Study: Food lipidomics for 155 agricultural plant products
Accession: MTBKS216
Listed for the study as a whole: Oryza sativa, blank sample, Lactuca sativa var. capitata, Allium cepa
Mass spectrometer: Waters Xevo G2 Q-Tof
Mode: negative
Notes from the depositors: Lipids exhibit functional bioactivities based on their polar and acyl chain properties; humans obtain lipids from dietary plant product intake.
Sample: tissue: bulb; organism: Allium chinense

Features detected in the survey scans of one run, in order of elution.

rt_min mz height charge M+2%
12.07 138.019 2.6e2 - -
12.07 134.037 1.9e2 - -
12.08 127.052 3.0e2 - -
12.08 261.898 2.0e2 - -
12.09 320.715 6.1e2 - -
12.09 106.040 3.0e2 - -
12.09 221.842 2.9e2 - -
12.10 162.890 1.8e2 - -
12.10 136.051 2.4e2 - -
12.11 195.814 5.7e2 - -
12.12 221.844 4.0e2 - -
12.12 124.053 1.9e2 - -
12.13 399.926 4.5e2 - -
12.13 195.809 4.3e2 - -
12.13 133.014 2.5e2 - -
12.13 324.717 2.2e2 - -
12.14 199.805 2.8e2 - -
12.14 324.710 2.6e2 - -
12.15 139.007 3.8e2 - -
12.15 119.946 2.6e2 - -
12.15 159.977 4.3e2 - -
12.15 322.707 4.0e2 - -
12.16 187.941 3.6e2 - -
12.16 195.814 5.9e2 - -
12.16 123.056 4.4e2 - -
12.16 146.877 2.0e2 - -
12.17 122.037 2.4e2 - -
12.17 299.204 6.7e2 - -
12.18 696.467 3.4e2 - -
12.18 158.895 1.8e2 - -
12.19 322.715 5.0e2 - -
12.19 133.043 2.8e2 - -
12.20 320.720 5.1e2 - -
12.20 697.472 3.0e2 - -
12.21 142.885 3.4e2 - -
12.21 159.976 2.6e2 - -
12.21 319.229 2.0e2 - -
12.21 221.842 3.4e2 - -
12.21 134.040 3.0e2 - -
12.21 121.040 2.4e2 - -
